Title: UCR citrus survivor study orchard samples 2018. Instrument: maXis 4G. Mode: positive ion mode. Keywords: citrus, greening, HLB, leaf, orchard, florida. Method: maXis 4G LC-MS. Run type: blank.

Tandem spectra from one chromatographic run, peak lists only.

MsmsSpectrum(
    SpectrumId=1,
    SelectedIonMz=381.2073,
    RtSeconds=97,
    mz=[372.106, 371.110, 313.146, 267.038, 266.068, 257.080, 243.023, 229.085, 189.050, 83.048],
    relInt=[18.2, 32.9, 100.0, 17.4, 16.3, 31.5, 14.6, 31.5, 14.1, 18.2]
)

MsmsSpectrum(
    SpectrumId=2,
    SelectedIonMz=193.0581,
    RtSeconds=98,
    mz=[182.061, 179.045, 170.039, 161.035, 159.965, 157.092, 152.035, 143.026, 140.892, 128.950],
    relInt=[27.6, 20.2, 72.4, 100.0, 19.8, 18.3, 22.8, 50.7, 17.2, 24.6]
)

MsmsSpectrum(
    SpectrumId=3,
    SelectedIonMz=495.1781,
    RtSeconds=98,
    mz=[393.123, 385.090, 269.079, 268.102, 267.097, 266.089, 265.083, 252.072, 251.067, 251.006],
    relInt=[8.7, 15.8, 9.6, 23.7, 81.8, 26.3, 100.0, 9.1, 45.2, 8.2]
)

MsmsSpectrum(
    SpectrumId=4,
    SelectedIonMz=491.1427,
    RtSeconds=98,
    mz=[386.108, 267.099, 265.086, 261.099, 260.100, 259.097, 248.056, 245.117, 229.087, 229.052],
    relInt=[34.8, 38.9, 100.0, 14.3, 77.9, 52.7, 12.6, 18.9, 22.7, 18.7]
)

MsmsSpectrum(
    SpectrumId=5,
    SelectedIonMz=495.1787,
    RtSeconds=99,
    mz=[420.028, 268.105, 267.100, 266.089, 265.085, 252.073, 251.070, 251.022, 229.084, 173.080],
    relInt=[7.9, 16.9, 56.5, 12.9, 100.0, 7.9, 20.9, 7.2, 5.8, 10.3]
)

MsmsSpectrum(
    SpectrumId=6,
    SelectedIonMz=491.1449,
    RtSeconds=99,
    mz=[387.114, 386.110, 267.099, 265.084, 260.098, 259.099, 251.068, 245.117, 230.092, 229.047],
    relInt=[14.0, 19.1, 25.3, 100.0, 66.9, 53.1, 25.3, 15.2, 18.6, 14.5]
)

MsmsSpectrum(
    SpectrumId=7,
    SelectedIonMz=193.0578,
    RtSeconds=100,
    mz=[193.055, 179.999, 179.044, 170.043, 161.035, 155.086, 152.032, 143.026, 135.045, 131.971],
    relInt=[46.0, 18.1, 45.6, 40.7, 100.0, 45.2, 22.2, 41.9, 40.7, 18.5]
)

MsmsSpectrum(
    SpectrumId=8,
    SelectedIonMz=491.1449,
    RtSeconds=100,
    mz=[386.104, 267.095, 266.080, 265.087, 260.101, 259.096, 251.068, 245.120, 230.091, 189.054],
    relInt=[27.6, 21.3, 13.4, 100.0, 83.8, 41.1, 12.4, 21.2, 17.1, 12.4]
)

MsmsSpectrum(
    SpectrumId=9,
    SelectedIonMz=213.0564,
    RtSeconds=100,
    mz=[213.056, 202.078, 190.968, 185.057, 182.044, 178.031, 157.088, 131.971, 125.986, 84.965],
    relInt=[100.0, 12.6, 12.3, 23.3, 18.6, 15.1, 14.5, 12.9, 20.1, 18.2]
)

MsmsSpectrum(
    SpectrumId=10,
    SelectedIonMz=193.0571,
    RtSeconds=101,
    mz=[193.058, 175.970, 171.023, 170.042, 161.037, 152.035, 135.045, 134.021, 115.056, 89.066],
    relInt=[36.5, 16.8, 17.8, 37.8, 100.0, 57.6, 21.7, 29.0, 22.7, 22.7]
)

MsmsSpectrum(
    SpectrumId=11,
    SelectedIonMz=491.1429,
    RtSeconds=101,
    mz=[386.110, 272.071, 267.101, 265.084, 260.100, 259.097, 251.072, 243.100, 230.094, 229.086],
    relInt=[55.3, 16.1, 54.7, 100.0, 64.9, 77.2, 26.3, 17.2, 21.7, 23.4]
)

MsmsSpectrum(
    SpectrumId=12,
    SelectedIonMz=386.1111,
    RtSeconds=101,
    mz=[386.111, 379.076, 349.137, 345.242, 268.996, 257.182, 213.052, 125.060, 111.041, 84.959],
    relInt=[31.4, 24.2, 27.1, 100.0, 24.6, 22.2, 29.5, 47.3, 21.7, 28.5]
)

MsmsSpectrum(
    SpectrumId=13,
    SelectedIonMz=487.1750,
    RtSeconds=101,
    mz=[260.102, 259.098, 245.118, 230.090, 229.086, 229.049, 227.072, 205.047],
    relInt=[17.2, 100.0, 4.2, 4.2, 15.2, 9.2, 5.1, 5.0]
)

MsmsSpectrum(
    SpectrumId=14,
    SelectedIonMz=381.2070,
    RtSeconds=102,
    mz=[381.202, 379.082, 371.106, 314.142, 313.144, 271.094, 266.076, 257.084, 229.085, 215.035],
    relInt=[11.6, 18.1, 67.2, 23.4, 100.0, 13.6, 28.3, 49.3, 16.7, 14.5]
)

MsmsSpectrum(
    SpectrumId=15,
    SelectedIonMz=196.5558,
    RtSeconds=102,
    mz=[193.058, 182.051, 179.047, 173.052, 171.039, 170.042, 161.037, 156.018, 152.031, 143.025],
    relInt=[18.1, 17.8, 44.1, 8.4, 8.4, 100.0, 77.9, 8.2, 55.3, 19.9]
)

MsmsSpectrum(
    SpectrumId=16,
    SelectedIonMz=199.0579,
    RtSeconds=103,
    mz=[197.061, 181.117, 179.051, 178.113, 171.077, 165.009, 140.999, 137.099, 128.990, 88.951],
    relInt=[100.0, 78.3, 80.4, 78.3, 78.3, 82.6, 78.3, 76.1, 100.0, 80.4]
)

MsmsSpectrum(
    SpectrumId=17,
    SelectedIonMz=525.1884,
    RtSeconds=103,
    mz=[411.139, 405.123, 371.110, 308.095, 300.086, 281.079, 267.098, 266.080, 265.085, 229.083],
    relInt=[24.9, 21.6, 37.0, 15.3, 21.9, 81.1, 100.0, 29.6, 75.0, 20.0]
)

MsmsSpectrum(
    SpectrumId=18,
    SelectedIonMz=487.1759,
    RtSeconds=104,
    mz=[260.102, 259.096, 244.072, 230.093, 229.086, 229.051, 227.074, 205.051],
    relInt=[22.3, 100.0, 4.8, 7.6, 22.7, 16.1, 4.3, 5.9]
)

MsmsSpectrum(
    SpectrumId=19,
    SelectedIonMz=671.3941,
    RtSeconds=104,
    mz=[417.124, 350.143, 349.142, 346.244, 345.243, 328.160, 267.032, 243.168, 125.057, 81.030],
    relInt=[6.7, 15.9, 100.0, 38.5, 52.4, 6.7, 6.1, 14.1, 22.4, 15.3]
)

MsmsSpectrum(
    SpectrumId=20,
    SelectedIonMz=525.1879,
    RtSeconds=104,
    mz=[411.134, 405.127, 401.116, 371.102, 299.095, 281.079, 268.102, 267.105, 266.090, 265.084],
    relInt=[11.2, 14.4, 12.1, 15.2, 11.2, 51.0, 8.4, 33.6, 12.2, 100.0]
)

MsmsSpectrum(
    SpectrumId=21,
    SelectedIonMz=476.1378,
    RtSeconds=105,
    mz=[371.107, 269.080, 252.072, 251.068, 230.091, 229.087],
    relInt=[5.7, 15.6, 8.4, 100.0, 6.7, 44.5]
)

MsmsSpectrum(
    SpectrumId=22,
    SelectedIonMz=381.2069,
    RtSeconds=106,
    mz=[371.100, 313.147, 275.075, 271.093, 266.071, 257.081, 251.065, 248.062, 229.085, 123.056],
    relInt=[100.0, 98.9, 22.4, 21.1, 28.3, 13.2, 12.7, 13.2, 23.3, 12.5]
)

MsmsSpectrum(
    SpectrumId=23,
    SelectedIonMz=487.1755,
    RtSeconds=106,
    mz=[260.103, 259.097, 229.087, 229.053, 227.066, 217.048],
    relInt=[14.8, 100.0, 12.4, 7.3, 5.4, 5.4]
)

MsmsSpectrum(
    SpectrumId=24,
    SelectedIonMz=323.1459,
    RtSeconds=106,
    mz=[323.150, 300.107, 299.089, 290.080, 282.083, 281.079, 271.098, 255.065, 241.050, 239.072],
    relInt=[11.2, 6.1, 13.4, 7.1, 7.6, 100.0, 6.0, 7.3, 8.8, 17.6]
)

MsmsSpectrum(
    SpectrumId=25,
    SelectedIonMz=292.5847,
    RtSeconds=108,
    mz=[269.079, 252.072, 251.067],
    relInt=[16.7, 10.2, 100.0]
)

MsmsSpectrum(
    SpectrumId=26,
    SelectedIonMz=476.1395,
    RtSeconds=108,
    mz=[269.079, 266.069, 252.072, 251.069, 230.089, 229.087],
    relInt=[12.7, 4.4, 11.9, 100.0, 5.4, 34.1]
)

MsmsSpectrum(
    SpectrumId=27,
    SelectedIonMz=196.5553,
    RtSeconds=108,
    mz=[193.055, 184.051, 182.051, 179.047, 173.042, 170.042, 161.037, 156.054, 152.031, 143.026],
    relInt=[34.1, 27.2, 30.5, 28.3, 21.2, 100.0, 82.0, 20.9, 25.6, 35.6]
)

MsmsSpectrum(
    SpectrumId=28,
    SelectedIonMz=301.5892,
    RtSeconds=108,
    mz=[290.080, 281.077, 273.067, 260.101, 259.096, 211.078, 176.042, 175.042, 136.010, 102.082],
    relInt=[97.8, 58.7, 20.1, 27.0, 100.0, 23.7, 23.7, 20.4, 17.5, 16.1]
)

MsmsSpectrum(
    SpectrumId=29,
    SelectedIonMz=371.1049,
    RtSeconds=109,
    mz=[363.112, 351.044, 347.018, 327.161, 303.092, 265.062, 264.067, 259.096, 256.078, 132.987],
    relInt=[18.6, 23.8, 26.2, 100.0, 18.6, 19.5, 18.1, 21.9, 21.4, 19.5]
)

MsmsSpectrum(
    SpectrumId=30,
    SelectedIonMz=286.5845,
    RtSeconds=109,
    mz=[275.076, 274.109, 273.073, 266.064, 257.060, 229.086, 213.055, 211.072, 185.059, 175.041],
    relInt=[24.7, 15.7, 20.2, 46.7, 19.9, 100.0, 15.4, 21.1, 20.2, 27.4]
)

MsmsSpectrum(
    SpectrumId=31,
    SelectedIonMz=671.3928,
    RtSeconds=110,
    mz=[350.147, 349.143, 347.247, 346.247, 345.243, 343.226, 243.171, 183.099, 125.057, 81.031],
    relInt=[24.7, 100.0, 8.8, 29.9, 82.8, 4.8, 18.3, 5.0, 4.6, 13.9]
)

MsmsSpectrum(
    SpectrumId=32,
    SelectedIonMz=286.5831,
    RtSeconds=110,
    mz=[285.015, 283.088, 275.075, 266.068, 248.057, 229.086, 226.995, 217.048, 214.062, 155.088],
    relInt=[15.1, 22.4, 19.7, 23.7, 20.7, 100.0, 12.2, 12.2, 12.5, 13.8]
)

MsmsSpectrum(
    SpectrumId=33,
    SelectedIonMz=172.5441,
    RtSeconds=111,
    mz=[170.039, 152.028, 150.016, 134.019, 132.005, 128.063, 126.094, 125.987, 122.019, 84.959],
    relInt=[23.8, 30.6, 100.0, 37.7, 41.8, 29.6, 22.1, 18.4, 19.4, 38.4]
)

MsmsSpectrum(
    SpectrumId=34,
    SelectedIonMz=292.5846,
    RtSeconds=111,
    mz=[270.079, 269.079, 252.069, 251.069],
    relInt=[4.7, 18.9, 11.3, 100.0]
)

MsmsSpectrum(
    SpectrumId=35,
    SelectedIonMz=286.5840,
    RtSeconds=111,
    mz=[275.080, 266.072, 250.957, 248.008, 229.088, 214.059, 213.054, 175.040, 157.068, 147.024],
    relInt=[12.3, 20.7, 11.3, 9.4, 100.0, 8.0, 23.2, 9.2, 9.2, 9.8]
)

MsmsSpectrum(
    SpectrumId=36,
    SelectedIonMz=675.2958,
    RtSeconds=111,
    mz=[423.116, 350.145, 349.142, 346.254, 345.238, 278.707, 251.062, 244.178, 243.165, 95.086],
    relInt=[5.6, 31.7, 100.0, 5.6, 18.6, 6.0, 7.3, 5.5, 6.5, 5.4]
)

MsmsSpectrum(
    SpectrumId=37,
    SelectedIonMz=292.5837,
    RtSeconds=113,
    mz=[269.080, 253.070, 252.071, 251.068, 250.987],
    relInt=[17.2, 4.2, 32.0, 100.0, 4.4]
)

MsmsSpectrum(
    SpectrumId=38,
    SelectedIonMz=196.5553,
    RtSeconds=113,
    mz=[193.059, 182.051, 179.065, 179.046, 173.041, 170.042, 161.036, 155.086, 152.031, 143.026],
    relInt=[37.0, 42.4, 15.4, 18.3, 11.3, 82.7, 100.0, 20.6, 42.6, 38.7]
)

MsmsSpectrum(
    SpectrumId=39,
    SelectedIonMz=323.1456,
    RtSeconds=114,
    mz=[323.145, 321.142, 299.092, 297.116, 290.082, 282.082, 281.079, 255.067, 241.048, 217.052],
    relInt=[11.6, 4.7, 23.5, 7.0, 7.6, 11.3, 100.0, 4.9, 5.4, 4.5]
)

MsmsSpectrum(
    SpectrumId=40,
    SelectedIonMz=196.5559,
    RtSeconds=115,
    mz=[193.056, 182.049, 179.046, 173.047, 171.044, 170.040, 167.084, 161.036, 143.026, 134.021],
    relInt=[43.7, 16.9, 12.0, 14.2, 10.1, 68.5, 8.7, 100.0, 32.1, 19.5]
)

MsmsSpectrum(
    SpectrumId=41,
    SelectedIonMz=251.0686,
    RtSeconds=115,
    mz=[251.068, 238.010, 229.084, 217.194, 200.996, 198.204, 168.035, 132.988, 122.024, 113.063],
    relInt=[100.0, 2.6, 4.6, 1.5, 3.3, 1.7, 3.4, 2.2, 1.9, 3.0]
)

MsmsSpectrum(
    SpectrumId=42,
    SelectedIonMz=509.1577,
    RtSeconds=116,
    mz=[299.090, 282.081, 281.079, 252.073, 251.068],
    relInt=[15.9, 15.0, 100.0, 5.2, 37.1]
)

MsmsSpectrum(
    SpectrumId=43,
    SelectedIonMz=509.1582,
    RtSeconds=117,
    mz=[299.089, 282.083, 281.080, 269.078, 252.071, 251.068],
    relInt=[17.8, 20.3, 100.0, 5.1, 7.4, 36.7]
)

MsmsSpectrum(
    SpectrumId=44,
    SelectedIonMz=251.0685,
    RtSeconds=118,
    mz=[251.067, 242.977, 240.962, 216.026, 209.081, 177.129, 145.104, 123.080, 114.067, 91.059],
    relInt=[100.0, 3.4, 3.0, 3.0, 2.6, 2.6, 2.9, 2.4, 3.1, 4.8]
)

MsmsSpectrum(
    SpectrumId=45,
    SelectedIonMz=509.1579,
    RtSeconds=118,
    mz=[299.089, 282.082, 281.079, 269.080, 252.072, 251.069],
    relInt=[13.3, 14.1, 100.0, 7.5, 6.0, 32.9]
)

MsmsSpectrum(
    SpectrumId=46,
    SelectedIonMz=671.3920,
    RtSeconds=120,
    mz=[350.145, 349.142, 347.223, 346.247, 345.239, 343.223, 243.172, 163.151, 125.062, 81.032],
    relInt=[42.5, 100.0, 9.0, 22.4, 65.8, 10.5, 41.9, 10.8, 17.7, 21.8]
)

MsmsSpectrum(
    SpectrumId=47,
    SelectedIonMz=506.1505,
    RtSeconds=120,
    mz=[401.122, 299.089, 282.082, 281.079, 269.079, 260.100, 259.098, 251.069, 229.086],
    relInt=[4.2, 10.2, 11.2, 100.0, 4.6, 5.1, 38.8, 40.2, 14.4]
)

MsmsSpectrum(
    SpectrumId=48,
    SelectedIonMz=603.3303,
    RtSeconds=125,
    mz=[371.102, 350.141, 349.141, 346.246, 345.242, 327.159, 281.080, 243.175, 125.058, 81.031],
    relInt=[6.4, 7.5, 72.4, 15.1, 100.0, 7.9, 15.8, 44.3, 15.5, 23.1]
)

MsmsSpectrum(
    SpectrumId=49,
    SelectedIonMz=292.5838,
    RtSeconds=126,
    mz=[269.079, 252.072, 251.069],
    relInt=[23.1, 22.6, 100.0]
)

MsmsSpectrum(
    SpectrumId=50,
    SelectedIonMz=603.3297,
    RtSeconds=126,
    mz=[386.107, 350.142, 349.144, 346.247, 345.241, 281.080, 243.174, 183.097, 125.057, 81.032],
    relInt=[11.0, 12.6, 77.3, 30.2, 100.0, 15.3, 33.7, 10.1, 22.6, 22.5]
)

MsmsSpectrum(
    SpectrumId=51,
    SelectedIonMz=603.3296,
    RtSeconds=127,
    mz=[491.144, 350.149, 349.140, 346.244, 345.241, 281.077, 244.174, 243.171, 125.058, 81.032],
    relInt=[6.6, 5.8, 76.1, 27.2, 100.0, 8.5, 5.0, 25.2, 21.7, 18.8]
)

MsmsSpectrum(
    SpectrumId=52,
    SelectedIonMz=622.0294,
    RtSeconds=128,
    mz=[622.031, 541.010, 539.992, 401.122, 393.301, 386.111, 361.239, 289.942, 287.945, 267.939],
    relInt=[100.0, 4.6, 5.2, 7.6, 8.4, 6.3, 5.9, 4.4, 5.7, 5.2]
)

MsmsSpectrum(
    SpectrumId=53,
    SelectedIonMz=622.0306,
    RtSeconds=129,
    mz=[622.029, 540.013, 506.666, 506.149, 401.118, 395.114, 393.965, 309.948, 269.936, 245.939],
    relInt=[100.0, 5.3, 4.2, 6.2, 11.3, 4.4, 3.9, 4.8, 3.7, 4.7]
)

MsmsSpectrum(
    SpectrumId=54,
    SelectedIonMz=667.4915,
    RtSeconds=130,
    mz=[401.120, 350.153, 349.140, 346.240, 345.241, 243.176, 204.184, 132.986, 125.056, 81.030],
    relInt=[6.3, 11.8, 25.6, 18.1, 100.0, 33.8, 7.7, 7.6, 34.2, 26.2]
)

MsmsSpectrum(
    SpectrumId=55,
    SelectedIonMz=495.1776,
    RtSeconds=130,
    mz=[420.204, 380.108, 268.109, 267.102, 266.080, 265.084, 264.169, 251.071, 187.032, 175.039],
    relInt=[5.8, 7.1, 8.8, 57.1, 14.1, 100.0, 5.7, 20.0, 5.7, 6.1]
)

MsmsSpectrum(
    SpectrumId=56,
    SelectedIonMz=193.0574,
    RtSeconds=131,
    mz=[179.046, 173.045, 170.041, 169.027, 164.045, 161.035, 152.031, 129.068, 115.030, 110.060],
    relInt=[30.5, 11.1, 48.6, 17.3, 16.3, 100.0, 37.0, 11.1, 10.9, 17.8]
)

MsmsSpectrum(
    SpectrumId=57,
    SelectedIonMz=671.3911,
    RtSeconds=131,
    mz=[350.146, 349.140, 346.242, 345.241, 309.091, 259.099, 243.171, 229.085, 125.054, 81.033],
    relInt=[28.5, 100.0, 25.1, 61.5, 5.3, 5.1, 18.1, 5.0, 8.9, 16.6]
)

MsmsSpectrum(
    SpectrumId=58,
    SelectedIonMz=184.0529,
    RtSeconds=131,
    mz=[173.046, 172.026, 170.041, 161.034, 159.970, 152.029, 143.006, 141.960, 124.036, 97.967],
    relInt=[66.5, 48.2, 52.3, 100.0, 39.4, 45.9, 34.1, 63.5, 40.6, 48.8]
)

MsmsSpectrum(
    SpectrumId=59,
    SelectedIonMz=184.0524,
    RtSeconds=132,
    mz=[179.044, 172.026, 170.040, 161.035, 159.972, 152.029, 141.959, 134.021, 113.965, 97.968],
    relInt=[67.6, 22.4, 83.8, 100.0, 76.1, 39.4, 71.4, 28.6, 76.9, 41.7]
)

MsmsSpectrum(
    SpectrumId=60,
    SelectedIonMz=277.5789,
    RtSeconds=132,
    mz=[275.069, 274.057, 266.067, 264.931, 260.989, 260.105, 259.097, 213.106, 191.060, 164.901],
    relInt=[17.2, 17.6, 45.8, 18.5, 17.6, 26.4, 100.0, 16.7, 16.7, 16.7]
)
